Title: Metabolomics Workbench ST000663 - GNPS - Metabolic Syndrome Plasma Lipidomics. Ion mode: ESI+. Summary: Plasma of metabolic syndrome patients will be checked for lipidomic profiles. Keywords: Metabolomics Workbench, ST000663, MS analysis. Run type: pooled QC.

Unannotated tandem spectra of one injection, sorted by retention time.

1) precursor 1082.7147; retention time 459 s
221.085: 8
267.003: 11
268.981: 7
269.000: 7
281.056: 18
283.043: 9
285.006: 10
285.016: 6
299.062: 12
324.989: 12
341.011: 17
341.029: 31
345.014: 10
355.072: 100
359.029: 23
360.068: 8
361.067: 10
371.102: 56
373.104: 18
415.043: 16
429.093: 78
433.092: 6
436.074: 8
445.125: 46
503.107: 38
1047.250: 17
1047.299: 20
1072.308: 22

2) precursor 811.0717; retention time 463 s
184.074: 17
626.591: 6
627.559: 8
627.584: 49
627.614: 4
750.575: 21
751.574: 100

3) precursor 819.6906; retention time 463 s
184.072: 9
184.089: 10
604.622: 11
760.628: 30
790.111: 12
802.724: 12
819.687: 100

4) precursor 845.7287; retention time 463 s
184.074: 22
787.580: 3
787.663: 100
845.717: 15

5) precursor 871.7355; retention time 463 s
184.072: 21
813.680: 100
871.725: 16

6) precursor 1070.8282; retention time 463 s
429.114: 3
503.106: 4
663.451: 100
680.478: 43

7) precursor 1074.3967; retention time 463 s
223.063: 8
281.052: 23
282.052: 8
283.050: 7
297.084: 7
299.064: 9
341.018: 20
342.017: 10
343.017: 10
355.071: 83
356.071: 38
357.069: 39
371.102: 85
372.103: 38
373.100: 38
429.090: 48
430.090: 28
431.087: 32
445.120: 51
446.121: 29
447.120: 34
503.107: 20
504.108: 14
505.106: 19
519.140: 9
521.137: 9
1023.241: 9
1039.269: 100

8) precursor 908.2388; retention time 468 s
223.064: 3
266.999: 3
281.052: 8
285.010: 1
297.083: 3
299.062: 2
341.019: 10
355.070: 33
359.029: 2
371.102: 33
415.037: 1
429.089: 16
445.120: 22
447.099: 1
503.107: 3
519.140: 5
521.119: 1
908.239: 100

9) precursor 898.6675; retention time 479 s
693.612: 9
693.632: 1
715.572: 1
715.592: 5
839.589: 36
898.665: 100

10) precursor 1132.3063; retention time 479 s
281.050: 5
299.064: 1
341.012: 1
355.069: 14
371.099: 8
415.028: 2
429.084: 11
445.118: 10
445.370: 2
460.963: 1
475.000: 2
489.054: 2
503.106: 3
519.128: 2
537.396: 17
549.016: 2
563.075: 7
579.102: 1
637.088: 7
653.134: 5
711.120: 3
727.144: 9
801.174: 4
859.142: 2
1095.254: 2
1097.238: 10
1128.663: 2
1132.292: 100

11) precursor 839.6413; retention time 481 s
184.074: 100
780.574: 63

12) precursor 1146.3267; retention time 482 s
221.084: 4
223.064: 3
267.000: 4
281.052: 12
285.010: 1
295.104: 2
297.083: 4
299.061: 4
341.018: 12
355.070: 39
359.029: 3
369.123: 2
371.102: 44
415.036: 4
429.089: 40
445.120: 39
503.108: 18
519.139: 9
577.125: 5
593.158: 2
651.144: 3
741.193: 2
873.198: 2
889.231: 3
1095.257: 4
1111.289: 43
1142.628: 3
1146.324: 100

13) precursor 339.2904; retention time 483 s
97.107: 4
98.981: 14
114.960: 8
159.005: 11
159.033: 6
219.057: 2
339.293: 100

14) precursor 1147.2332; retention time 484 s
221.084: 8
266.999: 8
281.051: 24
282.052: 8
297.083: 7
299.062: 7
341.018: 24
342.019: 11
355.070: 78
356.072: 45
359.028: 6
371.102: 83
372.103: 47
415.038: 6
429.089: 70
430.090: 47
445.120: 62
446.121: 41
503.108: 25
504.108: 21
519.138: 12
520.139: 12
577.124: 6
578.126: 6
890.230: 5
1096.258: 10
1112.288: 100
1143.625: 6

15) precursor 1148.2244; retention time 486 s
221.085: 6
266.999: 6
281.051: 20
282.052: 7
297.082: 6
299.061: 7
341.018: 19
342.018: 8
343.016: 7
355.071: 70
356.071: 34
357.068: 29
371.102: 69
372.102: 31
373.099: 28
429.089: 55
430.089: 31
431.086: 31
445.120: 48
446.121: 25
447.118: 27
503.105: 17
504.109: 12
505.104: 14
519.137: 9
521.134: 8
1097.258: 9
1113.288: 100

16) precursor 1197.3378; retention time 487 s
69.046: 2
347.935: 1
374.108: 1
470.408: 1
600.528: 3
600.586: 1
601.544: 18
601.582: 3
602.539: 14
602.586: 2
951.611: 2
1197.341: 100

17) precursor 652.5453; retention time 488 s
221.111: 5
353.259: 2
355.290: 10
379.287: 12
379.297: 4
519.440: 9
547.461: 10
617.554: 31
652.547: 100

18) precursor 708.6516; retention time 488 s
88.077: 11
88.113: 100
263.265: 4
336.182: 6
495.260: 9
593.553: 8
603.529: 10
603.594: 9
606.931: 4
607.371: 6
607.397: 4
611.503: 6
626.127: 8
648.449: 27
663.439: 4
663.463: 14
667.233: 24
673.451: 6
673.598: 2
691.567: 8

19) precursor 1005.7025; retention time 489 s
199.075: 2
219.174: 20
255.139: 17
311.201: 31
367.263: 5
423.329: 6
658.381: 2
714.456: 2
764.416: 2
764.439: 2
820.489: 9
876.552: 26
904.684: 1
932.612: 44
988.672: 5
988.711: 2
1005.704: 100

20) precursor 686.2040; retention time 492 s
221.079: 2
223.086: 3
341.017: 4
342.018: 10
343.025: 6
429.094: 17
430.100: 9
431.089: 14
686.196: 100

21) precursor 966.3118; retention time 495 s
184.076: 4
221.084: 3
223.065: 1
266.999: 2
281.050: 5
295.098: 3
299.064: 5
341.017: 10
355.068: 22
369.116: 1
371.100: 14
429.088: 27
445.124: 11
447.107: 1
489.052: 1
503.101: 5
519.133: 3
519.155: 1
651.143: 7
835.171: 1
837.681: 1
878.633: 1
878.703: 40
889.232: 18
891.241: 1
919.172: 1
966.316: 100

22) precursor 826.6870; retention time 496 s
184.072: 41
632.663: 7
778.601: 6
809.620: 28
815.694: 67
815.730: 12
826.689: 100

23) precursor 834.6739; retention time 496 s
184.071: 2
361.268: 8
632.625: 4
632.640: 1
693.602: 3
834.674: 100

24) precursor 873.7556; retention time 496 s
184.074: 21
654.596: 14
654.672: 4
786.581: 7
815.698: 100
815.746: 4
873.743: 24

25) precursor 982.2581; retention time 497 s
223.064: 2
266.999: 2
281.052: 6
285.010: 1
297.083: 3
299.063: 2
341.018: 8
355.071: 28
359.028: 2
371.102: 34
373.081: 1
415.035: 1
429.089: 16
445.120: 23
503.107: 3
519.138: 5
521.120: 1
593.155: 1
595.136: 1
982.256: 100

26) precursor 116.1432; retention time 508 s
58.069: 2
74.099: 32
74.109: 11
116.145: 100

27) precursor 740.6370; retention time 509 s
369.347: 6
467.367: 34
467.384: 6
551.489: 3
740.647: 100

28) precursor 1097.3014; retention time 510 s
59.061: 6
670.613: 13
1097.287: 100

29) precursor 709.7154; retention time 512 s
88.113: 17
264.266: 14
604.571: 4
604.596: 8
604.614: 22
622.604: 8
709.719: 100

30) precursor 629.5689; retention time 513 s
219.170: 7
355.075: 9
356.063: 9
372.095: 3
629.567: 100

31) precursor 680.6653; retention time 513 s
137.132: 2
263.239: 6
369.353: 6
379.287: 5
381.300: 16
383.315: 36
407.319: 38
409.340: 4
435.347: 12
439.204: 6
495.258: 19
519.452: 3
547.467: 4
551.327: 26
575.501: 41
575.550: 9
603.527: 4
607.393: 37
645.581: 2
663.450: 100
680.656: 18

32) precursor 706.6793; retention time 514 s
59.063: 22
133.090: 14
184.073: 17
317.241: 22
370.351: 55
409.324: 25
409.341: 100
435.346: 13
489.404: 91
517.417: 66
519.456: 38
522.141: 28
692.506: 43

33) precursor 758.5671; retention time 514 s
147.067: 9
149.045: 8
184.073: 16
207.031: 13
221.084: 32
225.043: 6
239.090: 6
265.016: 5
267.002: 9
281.050: 100
295.106: 9
299.061: 27
326.972: 10
341.021: 53
355.074: 37
359.032: 19
400.983: 9
415.035: 45
429.088: 54
503.107: 86
549.024: 4
741.171: 4
755.768: 4
758.569: 88

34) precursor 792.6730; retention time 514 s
88.111: 3
299.058: 5
493.387: 31
493.416: 23
519.393: 10
519.407: 20
577.513: 14
603.541: 33
792.681: 100

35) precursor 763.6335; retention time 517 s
59.067: 17
149.064: 7
221.078: 33
281.049: 37
283.053: 84
356.076: 32
418.048: 46
420.020: 34
506.099: 38
507.110: 88
763.635: 100

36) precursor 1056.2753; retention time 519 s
223.062: 1
266.999: 1
281.051: 3
297.082: 2
299.061: 1
341.018: 4
355.070: 19
359.028: 1
371.101: 24
415.037: 1
429.089: 11
445.120: 17
503.106: 2
519.137: 3
593.157: 1
1052.870: 1
1056.275: 100

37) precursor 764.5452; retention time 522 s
102.128: 3
448.344: 14
579.532: 100
579.558: 31
764.535: 81

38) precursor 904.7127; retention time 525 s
184.071: 3
294.212: 1
339.288: 1
467.383: 5
491.382: 5
507.402: 5
529.380: 1
531.403: 7
533.421: 2
575.503: 11
576.513: 6
577.510: 8
587.458: 1
603.445: 1
605.474: 2
606.476: 1
606.516: 1
607.481: 6
613.485: 5
629.458: 6
630.480: 11
631.486: 8
747.599: 1
841.716: 2
869.705: 4
869.726: 9
887.721: 1
904.722: 100

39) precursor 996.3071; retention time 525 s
281.055: 4
285.024: 1
297.077: 3
299.066: 4
341.011: 3
341.042: 1
355.069: 20
355.092: 1
371.103: 27
429.082: 12
445.123: 19
503.123: 9
519.125: 4
642.638: 3
996.306: 100

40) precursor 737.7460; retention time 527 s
59.062: 13
88.111: 3
102.131: 17
180.006: 7
579.536: 8
702.569: 14
737.750: 100

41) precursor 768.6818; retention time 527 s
88.113: 13
467.376: 4
495.397: 10
579.547: 3
768.685: 100

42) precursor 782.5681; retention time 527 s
102.125: 1
184.075: 11
782.575: 100

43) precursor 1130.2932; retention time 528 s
223.061: 1
266.999: 1
281.051: 2
297.079: 1
341.015: 3
355.070: 13
359.033: 1
371.101: 17
415.035: 1
429.087: 8
445.122: 13
503.111: 2
519.135: 2
1130.296: 100

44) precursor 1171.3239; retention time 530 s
532.450: 4
1171.311: 100

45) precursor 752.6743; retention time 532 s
74.098: 1
88.112: 30
102.131: 2
493.431: 4
521.449: 3
549.468: 9
549.493: 10
635.638: 9
752.667: 100

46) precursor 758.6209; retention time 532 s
125.000: 8
166.065: 4
177.114: 4
184.073: 100
261.231: 4
281.057: 6
299.063: 8
341.025: 8
355.067: 8
359.029: 6
391.282: 5
429.100: 15
461.354: 3
461.369: 23
463.380: 9
463.395: 9
485.377: 5
503.116: 5
597.471: 17
599.483: 3
599.500: 4
599.515: 17
741.591: 4
741.611: 5

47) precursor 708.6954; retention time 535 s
59.063: 3
59.067: 2
183.170: 3
263.238: 6
409.328: 35
411.347: 100
435.346: 13
437.363: 10
437.383: 4
463.380: 28
463.402: 6
465.389: 17
489.838: 3
491.412: 75
493.425: 12
519.437: 71
521.455: 9
542.097: 4
547.477: 46
575.495: 21
575.520: 10
603.535: 14

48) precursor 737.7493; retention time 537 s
88.112: 26
252.268: 2
264.269: 3
431.282: 1
432.284: 2
632.635: 23
633.631: 3
650.622: 2
650.643: 6
659.354: 2
702.569: 6
720.486: 2
720.517: 9
720.571: 1
737.750: 100

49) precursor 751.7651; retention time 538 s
88.115: 15
102.129: 56
265.274: 5
432.352: 35
450.351: 4
450.377: 9
632.627: 23
634.632: 8
650.654: 5
715.626: 3
733.571: 11
749.361: 5
751.761: 100

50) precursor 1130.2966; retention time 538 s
223.064: 1
266.999: 1
281.051: 3
285.009: 1
297.083: 1
299.061: 1
341.017: 5
355.069: 15
359.029: 1
371.101: 21
415.036: 1
429.087: 11
445.118: 15
503.107: 3
519.139: 3
593.151: 1
1126.651: 1
1130.290: 100

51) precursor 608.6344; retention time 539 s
57.078: 1
268.299: 14
286.304: 2
337.345: 1
340.350: 3
340.366: 3
590.626: 30
591.343: 2
606.711: 2
608.634: 100
